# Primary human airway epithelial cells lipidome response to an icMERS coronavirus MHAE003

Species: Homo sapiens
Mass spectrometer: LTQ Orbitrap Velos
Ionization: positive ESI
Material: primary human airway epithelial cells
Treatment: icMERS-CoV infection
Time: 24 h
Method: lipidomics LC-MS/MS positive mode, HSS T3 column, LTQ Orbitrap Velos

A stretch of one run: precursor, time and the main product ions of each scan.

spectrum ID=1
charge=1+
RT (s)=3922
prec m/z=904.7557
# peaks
(549.7314, 10)
(575.7889, 32)
(587.6235, 19)
(603.8804, 10)
(605.7408, 17)
(613.7952, 13)
(615.7518, 12)
(631.7022, 11)
(824.0931, 11)
(842.0786, 14)
(852.0652, 23)
(854.0107, 100)
(869.4036, 10)
(870.0177, 85)
(871.0522, 11)
(886.1689, 24)
(887.0592, 69)
(887.9553, 25)

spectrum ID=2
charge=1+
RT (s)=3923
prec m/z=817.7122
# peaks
(184.1513, 100)
(185.1335, 4)
(632.7456, 11)
(676.7992, 11)
(799.9833, 24)

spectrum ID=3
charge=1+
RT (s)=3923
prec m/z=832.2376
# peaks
(149.0446, 31)
(167.0552, 13)
(184.0730, 24)
(185.0767, 3)
(221.0838, 40)
(225.0424, 21)
(239.0944, 25)
(281.0507, 29)
(285.0092, 27)
(299.0613, 52)
(341.0172, 12)
(344.9755, 11)
(355.0693, 100)
(359.0280, 30)
(400.9839, 8)
(415.0357, 24)
(418.9948, 7)
(429.0888, 6)

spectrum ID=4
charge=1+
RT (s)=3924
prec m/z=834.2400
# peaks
(149.0446, 54)
(167.0548, 18)
(184.0728, 16)
(221.0836, 51)
(225.0423, 28)
(239.0943, 35)
(281.0507, 36)
(285.0091, 28)
(299.0611, 60)
(300.0616, 26)
(301.0579, 24)
(355.0690, 100)
(356.0696, 53)
(357.0670, 66)
(359.0278, 29)
(361.0249, 18)
(415.0352, 21)
(417.0338, 19)

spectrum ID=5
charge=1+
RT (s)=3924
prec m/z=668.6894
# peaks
(408.6593, 4)
(422.6501, 3)
(436.6694, 7)
(454.7250, 8)
(468.6785, 14)
(482.7093, 17)
(496.7504, 3)
(510.7214, 5)
(524.7789, 3)
(594.8345, 4)
(606.9502, 3)
(608.8984, 6)
(622.9109, 8)
(632.9521, 3)
(634.9301, 5)
(649.9552, 3)
(650.9023, 100)
(651.7572, 3)

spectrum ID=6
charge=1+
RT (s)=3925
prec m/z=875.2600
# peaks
(583.4291, 16)
(590.7504, 19)
(601.7170, 37)
(603.6320, 17)
(613.9355, 12)
(618.6868, 12)
(663.8948, 13)
(687.9182, 13)
(689.8564, 75)
(690.9796, 36)
(759.1533, 18)
(789.1665, 12)
(799.2205, 21)
(817.0768, 43)
(817.9048, 15)
(843.0719, 14)
(857.0710, 100)
(858.1362, 56)

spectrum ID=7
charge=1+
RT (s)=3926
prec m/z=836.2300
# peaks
(149.0447, 59)
(167.0553, 21)
(221.0837, 46)
(223.0802, 31)
(225.0417, 22)
(239.0946, 31)
(281.0510, 20)
(285.0090, 23)
(299.0615, 39)
(300.0613, 25)
(301.0587, 42)
(355.0695, 56)
(356.0699, 50)
(357.0674, 100)
(358.0679, 41)
(359.0615, 25)
(361.0255, 28)
(417.0342, 28)

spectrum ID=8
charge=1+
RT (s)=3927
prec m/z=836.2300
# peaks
(281.2012, 11)
(282.2230, 11)
(283.2359, 16)
(284.2289, 7)
(355.2710, 40)
(356.2902, 48)
(357.2493, 100)
(358.2341, 35)
(359.2759, 29)
(431.3221, 15)
(432.3133, 8)
(505.3723, 17)
(506.3897, 11)
(507.3387, 11)
(776.8765, 12)
(792.9143, 15)
(818.1704, 10)
(819.3843, 18)

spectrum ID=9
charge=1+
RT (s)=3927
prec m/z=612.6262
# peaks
(191.1346, 24)
(355.2480, 33)
(356.2806, 27)
(357.1760, 61)
(426.7085, 10)
(505.7524, 12)
(524.7733, 10)
(538.5651, 12)
(541.8288, 9)
(547.8244, 26)
(556.6655, 9)
(559.7692, 23)
(566.8040, 15)
(576.9059, 10)
(577.8384, 29)
(594.0626, 30)
(594.8234, 100)
(595.7079, 26)

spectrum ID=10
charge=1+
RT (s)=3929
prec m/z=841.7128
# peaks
(184.1678, 100)
(656.8788, 6)
(781.9326, 10)
(782.9771, 9)
(823.9247, 53)
(824.9569, 2)

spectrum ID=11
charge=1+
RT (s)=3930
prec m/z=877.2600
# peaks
(521.5900, 9)
(575.7542, 21)
(591.1080, 10)
(602.8018, 15)
(603.6710, 10)
(607.0143, 31)
(691.7994, 12)
(694.8984, 8)
(696.9054, 16)
(735.9232, 32)
(817.9695, 14)
(818.8926, 100)
(819.8147, 12)
(832.0204, 10)
(833.9375, 15)
(842.0836, 19)
(859.0006, 47)
(860.0996, 32)

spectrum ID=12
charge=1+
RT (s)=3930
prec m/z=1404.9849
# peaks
(518.5204, 29)
(805.6857, 28)
(844.2343, 41)
(844.9581, 38)
(890.8983, 26)
(925.2493, 28)
(968.6300, 28)
(1107.5605, 26)
(1135.5258, 32)
(1160.4885, 43)
(1337.0077, 63)
(1344.6653, 32)
(1345.3938, 34)
(1348.8293, 29)
(1369.4243, 42)
(1371.5187, 42)
(1386.6426, 29)
(1387.8566, 100)

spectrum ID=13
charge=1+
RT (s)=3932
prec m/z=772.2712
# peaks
(149.0447, 55)
(167.0553, 22)
(184.0730, 24)
(207.0312, 2)
(209.0109, 4)
(221.0839, 100)
(225.0426, 80)
(227.0218, 5)
(239.0945, 65)
(281.0508, 28)
(285.0088, 3)
(295.1027, 33)
(299.0614, 52)
(313.1133, 8)
(355.0692, 12)
(359.0287, 3)
(369.1213, 14)

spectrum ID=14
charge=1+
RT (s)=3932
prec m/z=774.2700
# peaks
(149.0447, 69)
(167.0553, 26)
(184.0730, 81)
(221.0839, 100)
(222.0845, 23)
(223.0807, 29)
(225.0426, 87)
(226.0424, 19)
(227.0385, 25)
(239.0945, 63)
(240.0948, 17)
(241.0912, 18)
(281.0510, 24)
(295.1028, 26)
(297.1007, 15)
(299.0614, 45)
(300.0627, 16)
(301.0587, 18)

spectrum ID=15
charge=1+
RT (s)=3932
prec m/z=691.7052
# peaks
(497.8628, 9)
(536.8463, 22)
(550.7790, 11)
(630.8528, 5)
(631.8405, 10)
(633.0209, 6)
(633.8669, 75)
(635.7431, 35)
(636.8032, 5)
(644.0267, 6)
(646.9776, 5)
(655.0235, 6)
(655.9310, 15)
(661.6722, 9)
(663.9926, 8)
(672.9973, 26)
(673.9328, 100)
(674.8866, 28)

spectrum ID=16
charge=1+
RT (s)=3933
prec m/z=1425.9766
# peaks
(574.6940, 25)
(575.7985, 25)
(577.8060, 17)
(822.4510, 17)
(823.7321, 32)
(824.7942, 19)
(833.8477, 18)
(848.7091, 37)
(849.6598, 39)
(850.7296, 77)
(851.7600, 100)
(852.7623, 30)
(853.8153, 30)
(865.8153, 22)
(876.8046, 22)
(877.9484, 19)
(878.7855, 20)
(1408.2695, 22)

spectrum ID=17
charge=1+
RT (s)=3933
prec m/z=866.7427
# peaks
(101.9676, 4)
(106.9156, 5)
(109.1007, 5)
(120.9660, 13)
(146.9814, 45)
(156.1363, 5)
(184.0728, 100)
(207.9973, 76)
(264.2701, 11)
(271.0268, 5)
(399.3192, 4)
(496.5446, 17)
(497.5495, 19)
(579.5298, 4)
(659.5931, 17)
(682.6506, 8)
(683.6581, 43)
(807.6470, 29)

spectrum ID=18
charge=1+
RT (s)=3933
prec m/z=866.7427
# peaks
(208.0700, 3)
(496.7077, 17)
(497.6869, 12)
(659.8885, 7)
(681.9008, 7)
(683.9065, 5)
(686.9498, 18)
(697.8320, 4)
(704.8944, 4)
(711.8813, 8)
(725.9733, 7)
(779.8390, 10)
(806.8345, 19)
(807.8910, 82)
(835.1396, 5)
(848.1360, 9)
(849.0044, 100)
(849.9950, 4)

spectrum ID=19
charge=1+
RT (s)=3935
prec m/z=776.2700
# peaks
(149.0447, 66)
(151.0413, 23)
(167.0549, 19)
(184.0730, 100)
(221.0840, 57)
(222.0847, 34)
(223.0805, 48)
(225.0425, 66)
(226.0425, 28)
(227.0387, 44)
(239.0943, 47)
(240.0950, 19)
(241.0912, 25)
(283.0478, 18)
(297.0992, 14)
(299.0615, 22)
(300.0617, 17)
(301.0587, 28)

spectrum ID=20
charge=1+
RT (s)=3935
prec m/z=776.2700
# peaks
(184.1426, 13)
(221.1357, 41)
(222.1545, 26)
(223.1376, 29)
(283.1579, 16)
(295.2093, 27)
(296.1813, 28)
(297.2568, 35)
(298.1992, 11)
(299.2026, 12)
(369.2513, 22)
(370.2070, 25)
(371.1950, 55)
(372.1703, 19)
(373.2047, 21)
(719.7311, 36)
(757.9780, 31)
(759.1927, 100)

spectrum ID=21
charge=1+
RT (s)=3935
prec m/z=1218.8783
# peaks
(363.7213, 31)
(543.7914, 40)
(561.7658, 89)
(563.5985, 40)
(587.9847, 35)
(590.5586, 73)
(591.2122, 35)
(603.7811, 31)
(614.4974, 38)
(615.8003, 98)
(617.5444, 54)
(631.6869, 29)
(632.6262, 65)
(637.5713, 38)
(658.4612, 56)
(1107.3248, 41)
(1200.8677, 100)
(1201.5367, 41)

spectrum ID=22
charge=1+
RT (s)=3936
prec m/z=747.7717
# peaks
(184.1376, 44)
(185.2077, 9)
(511.7861, 18)
(577.8210, 4)
(605.8799, 4)
(606.7351, 100)
(607.7975, 6)
(628.8263, 3)
(687.9137, 6)
(689.0048, 4)
(689.9016, 7)
(691.8239, 27)
(701.9780, 4)
(711.9573, 9)
(715.9376, 10)
(719.8928, 5)
(729.8781, 90)
(730.8750, 17)

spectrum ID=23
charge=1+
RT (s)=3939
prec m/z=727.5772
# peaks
(347.3308, 10)
(403.3676, 16)
(409.4246, 3)
(459.4552, 17)
(465.5195, 5)
(521.5770, 6)
(595.8300, 2)
(596.8855, 3)
(615.6515, 6)
(671.6973, 100)
(672.4297, 5)
(708.9023, 3)
(709.8984, 5)

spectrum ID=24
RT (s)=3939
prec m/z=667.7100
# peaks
(229.1814, 4)
(468.6570, 6)
(536.9039, 21)
(550.8783, 13)
(593.8815, 5)
(604.8929, 5)
(606.8510, 17)
(607.8874, 27)
(608.8104, 5)
(609.8229, 5)
(611.7191, 12)
(625.8784, 4)
(632.7949, 4)
(634.0662, 4)
(647.9745, 4)
(648.9098, 16)
(649.8674, 100)
(650.8586, 31)

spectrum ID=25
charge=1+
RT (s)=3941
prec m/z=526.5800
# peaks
(507.8667, 100)
(508.8744, 7)

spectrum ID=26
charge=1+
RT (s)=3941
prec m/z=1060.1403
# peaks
(268.2992, 12)
(296.3322, 13)
(333.3253, 12)
(431.3025, 100)
(459.3341, 12)
(471.3345, 17)
(472.3370, 17)
(473.3356, 6)
(487.3682, 7)
(506.5704, 5)
(510.5581, 7)
(524.5754, 100)
(536.5750, 99)
(550.5902, 5)
(652.6834, 8)
(681.2701, 6)
(893.6042, 5)
(1039.7281, 5)

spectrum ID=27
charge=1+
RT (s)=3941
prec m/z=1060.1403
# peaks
(431.4718, 27)
(432.4315, 4)
(471.5488, 3)
(472.5206, 2)
(473.5211, 3)
(487.6562, 3)
(510.7994, 4)
(524.7612, 100)
(525.6356, 3)
(536.7811, 58)
(537.7017, 3)
(550.8519, 6)
(604.8765, 2)
(1042.1726, 10)

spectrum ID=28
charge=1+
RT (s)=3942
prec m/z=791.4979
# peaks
(184.2306, 10)
(322.1627, 37)
(323.1882, 9)
(525.4226, 16)
(526.5610, 8)
(605.8779, 10)
(606.8571, 26)
(607.7835, 92)
(668.8811, 41)
(691.9017, 13)
(694.9614, 12)
(732.9091, 8)
(736.1074, 24)
(736.7673, 37)
(762.8831, 8)
(774.1179, 50)
(775.0079, 81)
(775.7188, 100)

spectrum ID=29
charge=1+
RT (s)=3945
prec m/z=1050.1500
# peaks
(524.5758, 49)
(525.5795, 100)
(526.5829, 48)

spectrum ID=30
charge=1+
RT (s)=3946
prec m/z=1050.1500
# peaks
(524.8580, 68)
(525.7894, 100)
(526.7365, 38)

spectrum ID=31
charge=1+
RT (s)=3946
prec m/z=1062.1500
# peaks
(209.1964, 4)
(232.8795, 3)
(300.3254, 6)
(327.2944, 3)
(431.3018, 7)
(432.3041, 6)
(440.1351, 3)
(459.3344, 9)
(475.3344, 4)
(501.4786, 3)
(510.5558, 4)
(524.5753, 100)
(525.5778, 28)
(526.5844, 14)
(536.5743, 14)
(537.5769, 26)
(538.5932, 67)
(552.6015, 3)

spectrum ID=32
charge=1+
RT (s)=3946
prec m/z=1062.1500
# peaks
(432.5277, 6)
(459.5157, 14)
(475.5215, 5)
(485.7395, 3)
(501.5299, 2)
(510.7570, 7)
(524.7792, 98)
(525.7847, 46)
(526.7563, 20)
(536.8824, 17)
(537.8044, 38)
(538.8054, 100)
(552.7762, 7)
(1030.1456, 4)
(1044.1438, 8)
(1045.2346, 4)

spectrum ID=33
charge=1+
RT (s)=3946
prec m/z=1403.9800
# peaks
(324.8282, 26)
(602.6425, 24)
(655.9481, 23)
(706.0153, 38)
(799.8615, 70)
(823.8492, 24)
(825.6135, 39)
(826.7776, 23)
(853.8506, 34)
(1001.2896, 24)
(1010.1639, 23)
(1064.3663, 27)
(1201.1793, 27)
(1326.5544, 41)
(1343.5538, 22)
(1368.7391, 47)
(1385.6029, 64)
(1386.5486, 100)

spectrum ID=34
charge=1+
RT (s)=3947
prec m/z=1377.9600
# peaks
(603.0972, 23)
(718.9684, 18)
(721.7980, 40)
(773.7261, 26)
(789.8386, 30)
(793.8519, 34)
(811.9954, 20)
(892.9762, 18)
(896.0535, 26)
(914.0637, 19)
(921.3423, 31)
(1007.1000, 27)
(1149.5792, 18)
(1168.3865, 18)
(1210.1633, 32)
(1245.5116, 19)
(1360.2781, 100)
(1360.9784, 68)

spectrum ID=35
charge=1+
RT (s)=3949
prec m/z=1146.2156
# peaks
(96.0921, 4)
(97.9394, 5)
(144.8670, 5)
(159.8481, 5)
(267.2686, 27)
(271.8438, 5)
(323.3300, 28)
(342.2766, 5)
(524.5759, 54)
(556.9127, 5)
(616.6876, 5)
(622.6486, 100)
(679.1198, 5)
(773.6648, 5)
(928.0183, 6)
(1025.4590, 6)

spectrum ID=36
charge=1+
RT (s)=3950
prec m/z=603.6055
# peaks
(459.7312, 4)
(473.7478, 3)
(477.6964, 14)
(487.7885, 3)
(491.6839, 9)
(501.8046, 4)
(505.7039, 10)
(519.7183, 13)
(529.7915, 5)
(533.7090, 8)
(545.6813, 6)
(547.8280, 10)
(557.9135, 5)
(567.8088, 12)
(573.9310, 5)
(585.0911, 7)
(585.8265, 100)
(586.7457, 7)

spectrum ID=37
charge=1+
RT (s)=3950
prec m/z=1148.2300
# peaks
(106.9109, 4)
(159.0222, 3)
(267.2668, 6)
(268.2754, 7)
(279.2935, 4)
(300.3248, 10)
(323.3295, 6)
(356.3842, 7)
(380.4415, 4)
(399.4592, 4)
(524.5753, 49)
(525.5804, 12)
(589.2760, 5)
(622.6522, 10)
(623.6502, 23)
(624.6633, 100)
(925.8938, 4)
(1071.1066, 4)

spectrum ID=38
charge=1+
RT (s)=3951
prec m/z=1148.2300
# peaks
(524.7599, 10)
(525.7604, 2)
(622.9304, 14)
(623.9277, 32)
(624.8876, 100)
(625.8837, 2)

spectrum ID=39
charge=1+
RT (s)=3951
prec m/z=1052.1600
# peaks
(269.3043, 2)
(524.5754, 17)
(525.5793, 70)
(526.5826, 100)
(527.5854, 67)
(528.5881, 17)

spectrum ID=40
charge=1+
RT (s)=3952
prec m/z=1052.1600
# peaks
(524.7596, 17)
(525.7715, 67)
(526.7415, 100)
(527.7296, 61)
(528.7342, 15)

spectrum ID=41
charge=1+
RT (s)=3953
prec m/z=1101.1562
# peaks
(471.5628, 20)
(499.5310, 33)
(514.5557, 14)
(524.7400, 41)
(525.7198, 39)
(526.6663, 17)
(527.6432, 47)
(540.5956, 72)
(568.6537, 11)
(576.8456, 14)
(577.8486, 16)
(989.3087, 15)
(1041.1530, 24)
(1051.6307, 26)
(1052.5664, 100)
(1069.1949, 14)
(1083.3411, 51)
(1084.2914, 18)

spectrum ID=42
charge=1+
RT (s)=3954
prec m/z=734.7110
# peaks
(184.1757, 100)
(519.6221, 46)
(524.8704, 7)
(549.7520, 8)
(573.7225, 11)
(575.8295, 8)
(658.9167, 26)
(674.8745, 11)
(676.8885, 44)
(689.9148, 11)
(697.9789, 11)
(699.0797, 15)
(699.9141, 23)
(702.0195, 9)
(703.0243, 7)
(715.9626, 45)
(716.9585, 88)
(717.9352, 73)

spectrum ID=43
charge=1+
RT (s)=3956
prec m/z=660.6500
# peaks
(95.0855, 6)
(121.1010, 4)
(252.2681, 10)
(253.2715, 13)
(264.2684, 81)
(265.2717, 100)
(266.2750, 28)
(281.3030, 4)
(282.2790, 22)
(283.2821, 22)
(284.2850, 7)
(292.2997, 25)
(293.3027, 33)
(294.3064, 14)
(310.3103, 6)
(311.3134, 7)
(642.6455, 8)
(660.6540, 5)

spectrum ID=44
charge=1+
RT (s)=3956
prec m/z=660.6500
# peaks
(282.3549, 3)
(283.3492, 3)
(629.8571, 8)
(630.8400, 14)
(641.0080, 3)
(641.8947, 50)
(642.8554, 100)

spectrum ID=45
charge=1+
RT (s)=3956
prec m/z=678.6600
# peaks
(578.8936, 3)
(591.0951, 2)
(618.9438, 3)
(620.8940, 22)
(621.7894, 2)
(622.8123, 5)
(642.9364, 3)
(643.9347, 3)
(659.9355, 11)
(660.9140, 100)
(661.8571, 15)

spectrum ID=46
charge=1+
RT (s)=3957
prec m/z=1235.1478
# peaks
(524.9579, 43)
(575.7088, 32)
(577.7922, 29)
(603.8853, 26)
(604.5801, 28)
(605.7484, 70)
(631.6008, 32)
(632.5278, 44)
(658.4290, 37)
(710.9620, 51)
(711.9568, 73)
(866.5831, 28)
(924.2421, 28)
(1108.0817, 36)
(1123.2351, 24)
(1217.3199, 100)
(1218.4156, 27)
(1225.9912, 31)

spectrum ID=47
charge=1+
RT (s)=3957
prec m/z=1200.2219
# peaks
(550.7788, 5)
(597.6877, 8)
(598.6392, 12)
(608.7875, 5)
(614.5072, 6)
(639.8269, 17)
(640.7866, 21)
(676.9557, 6)
(678.0455, 10)
(680.1871, 8)
(696.9852, 65)
(699.1508, 6)
(714.9927, 100)
(868.2904, 5)
(876.9559, 8)
(1039.1913, 38)
(1141.9912, 9)
(1183.3212, 34)

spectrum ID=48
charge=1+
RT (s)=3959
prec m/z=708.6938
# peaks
(409.4797, 10)
(482.7501, 10)
(493.7221, 10)
(536.8733, 9)
(537.8691, 14)
(603.7648, 11)
(620.8530, 7)
(632.9779, 9)
(645.9365, 9)
(650.0643, 7)
(650.9279, 29)
(651.7607, 35)
(652.7848, 46)
(663.7866, 11)
(673.9636, 11)
(689.9786, 24)
(690.9481, 100)
(691.8718, 35)

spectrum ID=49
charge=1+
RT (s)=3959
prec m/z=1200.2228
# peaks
(473.7353, 8)
(524.8552, 9)
(571.7316, 8)
(597.6851, 20)
(611.8694, 9)
(612.6265, 11)
(613.7958, 24)
(615.7431, 9)
(621.7562, 8)
(639.7083, 100)
(676.8591, 16)
(696.9935, 14)
(715.0139, 8)
(861.9905, 9)
(1140.5228, 10)
(1142.4758, 10)
(1168.3932, 15)
(1182.3538, 30)

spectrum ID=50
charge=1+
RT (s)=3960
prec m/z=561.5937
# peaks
(123.1305, 4)
(365.6528, 4)
(435.6743, 9)
(449.6606, 4)
(459.8129, 3)
(463.8240, 3)
(477.6687, 15)
(487.7313, 3)
(491.7833, 3)
(501.7524, 6)
(503.7222, 39)
(504.9286, 3)
(505.7484, 6)
(519.7831, 14)
(525.7836, 9)
(542.8445, 15)
(543.7899, 100)
(544.7521, 11)

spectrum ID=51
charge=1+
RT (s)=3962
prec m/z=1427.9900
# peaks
(575.7347, 14)
(576.7803, 29)
(577.7589, 25)
(578.7817, 12)
(579.7283, 4)
(821.6681, 3)
(823.6930, 10)
(824.8325, 9)
(832.8058, 5)
(849.7759, 21)
(850.8036, 73)
(851.7201, 100)
(852.7385, 78)
(853.7876, 22)
(878.7703, 5)
(879.8579, 8)
(880.7886, 8)
(1410.5442, 8)

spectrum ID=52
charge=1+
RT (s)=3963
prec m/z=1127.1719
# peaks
(524.7139, 36)
(525.7589, 64)
(526.7996, 24)
(540.7805, 97)
(542.6085, 33)
(565.6121, 79)
(566.6293, 91)
(568.5676, 62)
(586.0224, 24)
(600.9006, 48)
(601.9932, 41)
(603.7544, 71)
(636.9718, 25)
(789.8812, 40)
(887.0444, 36)
(1067.3347, 39)
(1109.3484, 100)
(1110.3845, 28)

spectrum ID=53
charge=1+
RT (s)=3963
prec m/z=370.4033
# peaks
(147.1912, 19)
(161.2034, 19)
(215.1457, 9)
(301.3568, 15)
(312.9320, 21)
(315.2771, 44)
(323.8004, 9)
(324.6825, 29)
(328.9002, 36)
(338.6853, 10)
(353.3966, 100)

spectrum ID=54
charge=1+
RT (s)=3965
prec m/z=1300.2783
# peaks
(614.8164, 39)
(643.8431, 61)
(672.6338, 39)
(696.7212, 48)
(712.9724, 65)
(713.8853, 45)
(755.1017, 93)
(816.0153, 83)
(863.1250, 46)
(938.1479, 40)
(1033.2422, 65)
(1045.0728, 40)
(1169.2550, 43)
(1240.5098, 44)
(1242.4419, 39)
(1243.4182, 79)
(1268.5739, 100)
(1274.3690, 60)

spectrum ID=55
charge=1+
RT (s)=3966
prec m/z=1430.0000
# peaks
(575.7316, 31)
(576.7142, 27)
(658.3291, 27)
(792.5614, 25)
(824.8496, 31)
(825.7205, 30)
(851.6456, 94)
(852.8359, 69)
(853.8550, 100)
(854.6343, 29)
(863.8755, 34)
(1062.2068, 22)
(1208.7887, 32)
(1348.0747, 23)
(1369.3925, 50)
(1405.9735, 24)
(1412.5144, 54)
(1413.6591, 41)

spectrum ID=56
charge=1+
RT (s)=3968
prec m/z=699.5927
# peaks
(375.4047, 15)
(385.4695, 3)
(428.6879, 2)
(429.4815, 100)
(430.1360, 6)
(447.4970, 3)
(681.1598, 15)
(681.8726, 53)

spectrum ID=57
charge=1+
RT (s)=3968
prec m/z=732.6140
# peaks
(97.1012, 3)
(102.9848, 27)
(111.1167, 2)
(120.9953, 100)
(184.0730, 50)
(193.0161, 18)

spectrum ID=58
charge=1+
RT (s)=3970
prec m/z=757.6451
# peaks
(367.0632, 4)
(601.8521, 4)
(616.1188, 5)
(616.8477, 6)
(626.9932, 5)
(627.7502, 6)
(644.7924, 9)
(645.8506, 9)
(698.0007, 5)
(699.9609, 71)
(701.0697, 10)
(701.9386, 10)
(712.1788, 6)
(712.8993, 5)
(722.0216, 6)
(739.0022, 19)
(739.9697, 100)
(741.0231, 4)

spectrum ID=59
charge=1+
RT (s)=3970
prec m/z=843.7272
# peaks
(184.1402, 100)
(184.8435, 8)
(658.7831, 16)
(682.0388, 6)
(825.2810, 5)
(826.0286, 40)

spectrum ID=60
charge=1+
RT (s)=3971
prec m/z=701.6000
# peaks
(269.2774, 7)
(357.3779, 41)
(358.3737, 46)
(359.3627, 26)
(375.3587, 10)
(376.3828, 15)
(377.3691, 10)
(429.4499, 53)
(430.4296, 100)
(431.4110, 68)
(432.4300, 3)
(682.7562, 76)
(683.7860, 61)

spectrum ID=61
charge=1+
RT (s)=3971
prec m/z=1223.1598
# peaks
(505.6035, 5)
(524.7705, 4)
(526.8252, 10)
(553.8624, 5)
(596.6149, 11)
(638.6100, 5)
(661.6568, 8)
(680.5518, 8)
(696.9739, 31)
(697.9740, 68)
(698.9064, 100)
(700.0045, 47)
(700.6803, 5)
(756.9786, 5)
(884.9711, 8)
(1092.7988, 7)
(1179.9785, 5)
(1205.5222, 8)

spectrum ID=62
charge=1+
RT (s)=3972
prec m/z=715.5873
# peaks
(97.1012, 4)
(102.9849, 29)
(111.1168, 2)
(120.9954, 100)
(193.0162, 12)

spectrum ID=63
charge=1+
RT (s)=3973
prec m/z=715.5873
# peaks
(193.0587, 9)
(211.0920, 9)
(251.2921, 4)
(253.3124, 5)
(372.2964, 4)
(373.3367, 54)
(444.3259, 4)
(445.3956, 41)
(446.5297, 3)
(463.4324, 100)
(464.2805, 2)
(657.8870, 3)
(658.7122, 3)
(659.8301, 4)
(696.9275, 5)
(697.8923, 15)
(698.9840, 2)

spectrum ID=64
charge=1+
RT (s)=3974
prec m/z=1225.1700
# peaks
(309.3472, 26)
(539.9116, 23)
(582.5923, 27)
(621.7357, 20)
(622.6316, 100)
(638.6454, 69)
(640.6483, 26)
(698.5796, 20)
(700.0631, 34)
(700.9464, 30)
(701.8751, 25)
(1085.3250, 20)
(1099.1575, 25)
(1138.2388, 23)
(1160.9132, 29)
(1189.1454, 39)
(1207.3882, 79)
(1208.0964, 23)

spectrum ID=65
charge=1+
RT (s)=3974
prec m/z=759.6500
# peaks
(184.1484, 23)
(185.1220, 6)
(281.2859, 4)
(430.2457, 5)
(503.5446, 7)
(504.4177, 5)
(518.8354, 4)
(576.7168, 5)
(699.0439, 4)
(700.0614, 7)
(700.9268, 7)
(701.8632, 23)
(702.8628, 5)
(703.9373, 10)
(724.0968, 12)
(741.1537, 27)
(741.9939, 100)
(742.9708, 6)

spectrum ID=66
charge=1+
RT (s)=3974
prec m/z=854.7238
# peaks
(184.1078, 9)
(475.7281, 5)
(553.8684, 4)
(597.7821, 5)
(598.8593, 7)
(699.7629, 100)
(700.8756, 5)
(713.1306, 4)
(713.9443, 74)
(742.8304, 14)
(796.0258, 12)
(797.0199, 5)
(811.2574, 5)
(811.9932, 7)
(823.0533, 5)
(836.4136, 10)
(837.1639, 44)
(838.0825, 4)

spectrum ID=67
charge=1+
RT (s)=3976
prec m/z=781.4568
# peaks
(340.1344, 36)
(406.0355, 4)
(408.3678, 6)
(424.6657, 2)
(724.7969, 2)
(725.7847, 12)
(762.8606, 13)
(764.4594, 100)
(765.4558, 2)

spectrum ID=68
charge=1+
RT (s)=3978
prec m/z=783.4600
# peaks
(308.2048, 6)
(340.1863, 23)
(341.1691, 17)
(342.1811, 19)
(392.4750, 14)
(393.4330, 6)
(425.6705, 5)
(599.8195, 6)
(629.7994, 19)
(711.8721, 6)
(723.7603, 23)
(724.8282, 17)
(725.9209, 6)
(726.8113, 34)
(727.9047, 16)
(764.9171, 51)
(765.9523, 95)
(766.7072, 100)

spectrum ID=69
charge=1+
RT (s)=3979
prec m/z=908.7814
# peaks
(524.7623, 72)
(525.8302, 32)
(551.8331, 15)
(573.7335, 10)
(577.7431, 12)
(589.8152, 23)
(753.8785, 17)
(828.1333, 9)
(830.0352, 12)
(846.1107, 11)
(849.8903, 18)
(856.0682, 11)
(858.0300, 54)
(873.9384, 55)
(875.1094, 10)
(890.1239, 33)
(891.1053, 100)
(892.0563, 14)

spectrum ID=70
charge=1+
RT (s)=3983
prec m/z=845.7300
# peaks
(184.1643, 100)
(185.1426, 21)
(186.0958, 9)
(589.8419, 4)
(659.9719, 3)
(660.9056, 28)
(768.9734, 2)
(770.0090, 2)
(786.0825, 4)
(789.8862, 3)
(827.0870, 11)
(828.0338, 65)
(829.0082, 3)

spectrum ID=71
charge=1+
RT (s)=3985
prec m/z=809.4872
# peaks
(391.7711, 7)
(497.6829, 6)
(515.7765, 6)
(524.9123, 11)
(525.9844, 7)
(603.7653, 8)
(697.8567, 14)
(708.7474, 7)
(711.7864, 16)
(749.7083, 19)
(750.8167, 34)
(751.9695, 10)
(752.9769, 9)
(753.8301, 67)
(766.8715, 10)
(791.0088, 44)
(792.0043, 100)
(792.9633, 12)

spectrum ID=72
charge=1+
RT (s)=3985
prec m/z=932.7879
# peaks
(549.7874, 7)
(575.7598, 6)
(577.7952, 11)
(599.7693, 6)
(603.7104, 20)
(615.7758, 17)
(633.8294, 5)
(755.9221, 5)
(852.1117, 8)
(870.0386, 12)
(875.0802, 5)
(879.9663, 23)
(882.0282, 100)
(897.9690, 58)
(899.0332, 9)
(914.0696, 9)
(915.0675, 36)
(916.0278, 13)

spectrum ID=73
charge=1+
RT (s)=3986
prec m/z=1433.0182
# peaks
(575.7843, 36)
(733.8066, 66)
(742.9143, 30)
(830.0521, 30)
(833.1526, 30)
(849.2983, 42)
(857.6135, 29)
(887.0793, 54)
(1087.9294, 29)
(1301.7788, 28)
(1323.5315, 25)
(1345.6654, 48)
(1368.8474, 27)
(1397.5046, 34)
(1401.1819, 31)
(1414.6733, 87)
(1415.5430, 100)
(1416.9275, 30)

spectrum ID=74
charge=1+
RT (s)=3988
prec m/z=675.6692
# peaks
(307.3260, 3)
(335.3790, 3)
(447.6650, 3)
(489.6680, 3)
(505.7682, 3)
(562.7610, 3)
(587.8220, 3)
(601.9092, 4)
(615.8442, 4)
(617.8498, 6)
(618.8105, 11)
(619.7607, 54)
(629.9279, 15)
(639.8939, 9)
(643.9377, 3)
(656.8586, 21)
(657.8609, 100)
(658.9456, 12)
